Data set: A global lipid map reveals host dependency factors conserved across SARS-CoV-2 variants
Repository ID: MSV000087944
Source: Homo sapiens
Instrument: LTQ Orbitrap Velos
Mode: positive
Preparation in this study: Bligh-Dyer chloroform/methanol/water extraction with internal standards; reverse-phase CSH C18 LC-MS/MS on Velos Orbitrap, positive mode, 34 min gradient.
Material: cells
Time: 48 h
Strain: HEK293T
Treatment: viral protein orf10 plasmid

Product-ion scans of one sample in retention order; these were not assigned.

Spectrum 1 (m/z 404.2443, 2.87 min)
{"msms": [[98.1360, 41], [107.0201, 46], [135.0801, 296], [136.1532, 51], [173.1932, 125], [209.1224, 356], [219.1293, 29], [220.8138, 27], [235.1640, 45], [236.2727, 159], [246.1255, 127], [260.1870, 52], [262.1953, 129], [267.0890, 68], [274.2452, 147], [289.3484, 30], [317.3301, 39], [319.2645, 41], [322.2030, 75], [322.9930, 85], [329.3047, 73], [330.1210, 115], [336.0339, 24], [343.2445, 68], [344.3753, 26], [346.3996, 26], [348.7296, 87], [350.3388, 29], [357.2111, 199], [359.2844, 41], [360.9816, 31], [362.2929, 113], [369.2547, 331], [385.7542, 47], [386.4314, 1000], [387.3516, 234]]}

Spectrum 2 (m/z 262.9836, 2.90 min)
{"msms": [[93.0632, 27], [105.0342, 535], [125.1172, 105], [147.1581, 31], [151.1661, 159], [177.1202, 25], [181.1203, 378], [189.1441, 95], [201.1877, 73], [203.1138, 37], [205.9191, 19], [231.2788, 178], [234.2362, 30], [245.2425, 1000]]}

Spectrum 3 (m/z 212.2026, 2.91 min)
{"msms": [[82.0011, 166], [130.1006, 200], [136.1709, 1000], [141.1310, 398], [142.0147, 285], [153.1863, 451], [154.1826, 188], [177.1807, 111], [180.0714, 979]]}

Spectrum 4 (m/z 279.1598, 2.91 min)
{"msms": [[95.0867, 398], [109.1026, 363], [143.9388, 371], [149.0236, 467], [156.8058, 362], [176.0329, 373], [182.8668, 438], [196.9281, 581], [220.9728, 1000], [254.2497, 366], [266.8853, 396], [273.1972, 363], [275.8746, 419]]}

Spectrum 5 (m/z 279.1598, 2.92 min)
{"msms": [[67.0407, 56], [94.9487, 20], [109.1464, 119], [117.0584, 16], [123.0729, 31], [128.9331, 58], [139.0786, 42], [147.0325, 91], [149.1299, 466], [151.1362, 28], [155.1008, 40], [156.9507, 23], [159.0233, 12], [161.1729, 74], [167.1162, 185], [168.1564, 19], [179.2281, 108], [187.1153, 15], [191.1970, 99], [196.9446, 37], [201.1958, 169], [203.0981, 101], [204.1106, 33], [205.0635, 1000], [209.1826, 32], [213.1420, 30], [217.1234, 118], [220.2237, 13], [221.0338, 142], [223.0726, 30], [234.2579, 12], [234.9146, 21], [243.1976, 219], [247.2704, 47], [261.2423, 913], [262.1317, 135]]}

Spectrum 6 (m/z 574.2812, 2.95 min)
{"msms": [[135.0627, 569], [163.0918, 35], [192.0379, 35], [205.2202, 34], [221.2707, 75], [265.1619, 48], [267.0854, 46], [271.2855, 26], [362.2190, 61], [389.9012, 59], [430.2829, 27], [432.3082, 27], [442.5076, 32], [458.2362, 25], [459.1198, 39], [463.2546, 1000], [471.5105, 36], [472.3409, 69], [487.2815, 41], [491.8568, 37], [497.4331, 42], [499.4799, 40], [501.1314, 42], [513.7743, 108], [514.6025, 260], [516.3090, 51], [529.8401, 95], [531.3517, 35], [538.2403, 31], [539.1494, 63], [539.9271, 33], [540.7154, 44], [556.2242, 152], [557.2661, 72], [558.0777, 43], [564.9043, 106]]}

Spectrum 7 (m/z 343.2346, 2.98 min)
{"msms": [[116.0954, 34], [159.1178, 11], [197.1913, 14], [199.1470, 120], [201.1417, 1000], [240.1940, 14], [268.1363, 13], [282.2053, 161]]}

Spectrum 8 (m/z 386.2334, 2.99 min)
{"msms": [[107.0818, 123], [111.0992, 20], [117.0835, 44], [135.1383, 226], [136.0181, 22], [137.0898, 29], [142.0026, 58], [159.0592, 19], [162.0275, 83], [169.1376, 35], [173.0742, 27], [176.1447, 47], [198.1476, 72], [200.1402, 72], [210.0691, 27], [216.2437, 39], [229.1996, 59], [236.2624, 44], [269.2236, 50], [283.2148, 212], [283.9024, 58], [297.1380, 34], [303.7913, 231], [306.1763, 14], [312.3689, 39], [321.2506, 118], [325.2431, 54], [326.1437, 173], [327.2316, 250], [328.0315, 136], [340.3778, 101], [368.2646, 1000], [369.2797, 670], [370.2248, 390]]}

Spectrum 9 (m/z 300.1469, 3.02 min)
{"msms": [[88.0913, 42], [99.1137, 26], [133.1728, 104], [151.1827, 76], [166.0807, 44], [169.0370, 117], [171.1970, 34], [181.2060, 84], [185.1446, 118], [203.1371, 76], [205.1145, 142], [216.1892, 138], [217.1179, 39], [229.2924, 45], [230.2679, 92], [240.2518, 141], [243.2525, 139], [254.3162, 614], [256.2854, 255], [258.0729, 180], [258.7135, 22], [264.2138, 14], [265.2799, 180], [267.2214, 305], [268.2576, 253], [271.3012, 52], [281.6930, 158], [282.3208, 1000], [283.2805, 882]]}

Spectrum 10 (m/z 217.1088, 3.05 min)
{"msms": [[83.1126, 18], [103.0399, 37], [111.0719, 35], [112.0793, 31], [123.1399, 303], [129.0187, 70], [143.0255, 55], [147.1630, 61], [155.0721, 640], [156.9933, 121], [158.0111, 45], [171.0942, 173], [173.0419, 907], [189.1278, 100], [199.0357, 1000]]}

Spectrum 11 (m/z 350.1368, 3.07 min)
{"msms": [[115.1020, 238], [135.1197, 37], [165.1824, 79], [170.1023, 65], [171.2048, 1000], [173.2034, 67], [181.1773, 43], [193.2423, 45], [203.1133, 22], [217.1111, 66], [218.2109, 492], [222.2222, 116], [231.1991, 47], [234.2187, 170], [243.2056, 113], [247.1609, 36], [248.1943, 96], [261.2430, 99], [262.9518, 246], [266.0405, 30], [281.8723, 15], [288.2289, 239], [289.7389, 125], [291.9614, 209], [311.3462, 21], [313.3307, 54], [314.2483, 119], [317.3047, 112], [323.2481, 64], [331.7114, 186], [332.3329, 537]]}

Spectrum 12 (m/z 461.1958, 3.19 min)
{"msms": [[141.1076, 67], [227.1245, 92], [235.1961, 104], [275.1764, 1000], [376.0320, 11], [425.4175, 17], [429.2589, 12], [443.0674, 19], [444.2184, 121]]}

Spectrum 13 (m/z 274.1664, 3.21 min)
{"msms": [[60.0672, 102], [86.0864, 162], [105.1096, 57], [116.1414, 39], [172.1483, 1000], [238.2708, 145], [256.1524, 587], [257.3091, 155]]}

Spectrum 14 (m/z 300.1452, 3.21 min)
{"msms": [[181.9359, 5], [254.2109, 18], [300.1451, 1000]]}

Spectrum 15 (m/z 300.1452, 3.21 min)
{"msms": [[69.0841, 42], [71.0281, 48], [99.1220, 71], [101.0466, 42], [111.0392, 18], [124.0904, 83], [133.0428, 15], [135.1175, 32], [143.1085, 67], [145.1152, 34], [198.1209, 49], [199.1878, 13], [200.1069, 143], [204.9007, 17], [209.0071, 82], [221.0808, 31], [223.1219, 55], [225.1578, 36], [227.1818, 18], [240.0326, 71], [240.9989, 102], [247.0984, 20], [253.2704, 122], [254.2674, 329], [255.2904, 364], [257.1093, 92], [265.2139, 100], [268.2450, 192], [269.3242, 91], [271.3219, 59], [282.0752, 576], [283.1969, 1000]]}

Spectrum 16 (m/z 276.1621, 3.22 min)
{"msms": [[107.1185, 74], [142.1064, 157], [152.0835, 57], [162.1239, 63], [171.1356, 64], [172.1349, 87], [174.1691, 155], [185.1215, 56], [186.2174, 154], [197.2447, 42], [217.0428, 206], [218.1194, 1000], [229.1020, 111], [232.1631, 42], [257.7675, 604], [259.3214, 422]]}

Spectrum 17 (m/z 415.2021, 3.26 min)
{"msms": [[119.0856, 132], [147.0615, 13], [151.9277, 12], [160.9392, 13], [183.9441, 13], [196.8185, 13], [250.2914, 13], [254.0346, 12], [257.8165, 13], [324.0497, 16], [332.0259, 14], [357.1451, 19], [415.2020, 1000]]}

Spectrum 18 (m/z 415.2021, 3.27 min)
{"msms": [[119.0813, 808], [135.0943, 59], [171.1320, 64], [209.1916, 354], [227.2532, 102], [228.1505, 159], [229.1561, 101], [230.1334, 194], [235.2315, 66], [239.0209, 173], [243.1526, 92], [249.7258, 93], [252.2629, 237], [253.2778, 126], [255.2531, 148], [267.1073, 199], [277.0315, 62], [279.1112, 111], [280.1685, 114], [284.8969, 151], [292.9543, 78], [295.1877, 353], [321.1830, 52], [327.1998, 78], [328.3391, 97], [333.0703, 66], [341.1615, 203], [354.4102, 335], [357.2765, 429], [379.3015, 57], [385.2017, 112], [385.8533, 127], [397.2294, 1000], [398.2808, 858], [406.7614, 117], [410.3421, 155]]}

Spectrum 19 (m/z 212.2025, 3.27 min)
{"msms": [[59.0254, 138], [72.0676, 1000], [126.1146, 875], [128.1709, 587], [136.0383, 427], [140.1807, 85], [141.1388, 242], [150.1459, 204], [152.1708, 579], [153.2007, 543], [166.1866, 361], [169.1557, 533], [180.1917, 209], [194.1514, 89]]}

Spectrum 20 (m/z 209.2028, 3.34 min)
{"msms": [[81.0162, 129], [99.1075, 75], [103.1212, 175], [113.0608, 318], [134.0656, 118], [135.1690, 423], [149.0742, 297], [177.1748, 164], [191.2322, 1000]]}

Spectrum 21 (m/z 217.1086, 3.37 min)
{"msms": [[80.9407, 129], [83.0648, 68], [111.0739, 282], [128.1326, 47], [129.0778, 20], [130.0841, 56], [145.1313, 49], [146.9340, 56], [155.1669, 1000], [157.0233, 26], [158.0478, 80], [173.1039, 898], [176.0527, 66], [199.2018, 584]]}

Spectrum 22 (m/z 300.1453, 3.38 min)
{"msms": [[76.0385, 68], [102.1420, 197], [143.0626, 26], [167.1777, 74], [170.2147, 97], [172.1064, 200], [198.2546, 101], [225.2612, 22], [229.2150, 137], [239.2242, 208], [241.0229, 328], [242.1911, 205], [254.3053, 514], [264.3329, 107], [265.2902, 134], [268.1578, 31], [283.3051, 1000]]}

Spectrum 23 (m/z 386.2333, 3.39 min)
{"msms": [[112.1006, 41], [130.9372, 60], [135.1081, 25], [136.1620, 59], [173.2037, 33], [201.1485, 60], [210.2022, 17], [231.1854, 88], [236.2124, 311], [244.9555, 41], [250.2545, 131], [254.2977, 70], [255.2770, 98], [256.0849, 55], [266.2972, 74], [270.0295, 81], [274.2064, 107], [299.3197, 29], [310.2457, 52], [326.2423, 57], [328.3841, 41], [338.1873, 40], [340.2253, 183], [342.0491, 118], [368.4209, 1000], [369.3322, 671], [370.3623, 51], [377.8965, 58]]}

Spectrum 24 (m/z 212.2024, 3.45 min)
{"msms": [[113.0918, 107], [122.0970, 350], [122.9814, 42], [136.1371, 1000], [141.0992, 432], [147.9999, 238], [149.1701, 145], [166.1813, 357], [168.1815, 236], [179.1593, 443], [195.1709, 93]]}

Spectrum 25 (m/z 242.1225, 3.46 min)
{"msms": [[58.0724, 11], [60.0698, 24], [80.8991, 47], [123.0087, 54], [142.1250, 207], [152.9536, 48], [154.0396, 109], [183.1117, 75], [186.1140, 30], [200.0200, 98], [200.9433, 53], [207.2336, 184], [214.2439, 29], [224.2014, 1000], [225.2065, 555]]}

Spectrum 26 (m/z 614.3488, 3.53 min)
{"msms": [[135.1171, 110], [175.0468, 42], [264.2295, 65], [267.1360, 64], [311.1237, 58], [327.3048, 41], [328.2494, 80], [330.2712, 1000], [331.3102, 59], [357.2509, 242], [358.1896, 35], [371.8850, 46], [386.3468, 48], [410.2608, 36], [415.5116, 54], [425.3625, 58], [427.0990, 59], [428.0083, 50], [435.1050, 53], [446.2592, 53], [449.3357, 96], [480.4904, 44], [503.3491, 49], [521.3012, 53], [525.8667, 82], [528.9833, 104], [529.8077, 36], [532.2647, 125], [533.3708, 143], [554.3867, 209], [555.3671, 234], [556.4989, 82], [568.5483, 118], [582.4480, 69], [596.4680, 362], [597.6457, 271]]}

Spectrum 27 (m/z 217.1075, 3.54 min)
{"msms": [[70.9864, 55], [89.1022, 68], [106.9830, 38], [109.1406, 26], [129.1592, 95], [130.0708, 39], [155.0808, 953], [158.0492, 94], [159.0402, 17], [173.1133, 810], [176.0723, 38], [199.0951, 1000]]}

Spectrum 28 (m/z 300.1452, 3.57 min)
{"msms": [[82.0031, 96], [103.1431, 89], [134.8690, 25], [151.1726, 91], [156.1936, 31], [180.1834, 39], [186.0216, 135], [198.2492, 117], [209.1938, 23], [218.1348, 18], [239.1849, 205], [241.2008, 243], [244.1956, 56], [253.1386, 170], [254.3042, 451], [257.2580, 273], [263.2894, 219], [268.3058, 153], [270.2578, 57], [282.3129, 1000], [285.1164, 158]]}

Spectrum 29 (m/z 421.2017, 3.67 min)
{"msms": [[133.0176, 36], [135.1019, 1000], [136.1566, 595], [137.1503, 184], [147.1446, 43], [155.1272, 224], [171.0871, 182], [203.2475, 70], [238.9420, 76], [241.2114, 177], [248.0844, 81], [254.1700, 74], [280.0457, 227], [287.0212, 104], [298.9139, 86], [301.2831, 38], [302.9445, 103], [332.7113, 53], [336.2191, 97], [338.9869, 942], [341.1809, 95], [347.3603, 93], [349.0132, 46], [353.4364, 109], [361.3917, 482], [363.1442, 469], [363.8546, 377], [367.2940, 93], [376.2628, 152], [379.0448, 68], [380.4134, 61], [390.3062, 97], [393.0062, 44], [403.3231, 585], [404.3662, 221], [406.2405, 33]]}

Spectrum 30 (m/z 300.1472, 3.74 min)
{"msms": [[94.9594, 17], [102.1202, 206], [114.1524, 65], [121.0591, 18], [126.0765, 59], [128.0816, 33], [147.9846, 31], [165.0645, 144], [170.1375, 18], [177.1167, 14], [182.1721, 41], [193.2055, 49], [194.2004, 10], [196.1123, 74], [203.1151, 34], [232.1051, 75], [240.1806, 69], [241.1100, 154], [242.0254, 106], [254.2117, 159], [262.2888, 61], [264.3050, 69], [265.3229, 209], [269.2468, 52], [272.2067, 39], [273.3410, 38], [281.3263, 689], [282.2459, 455], [283.2204, 1000]]}
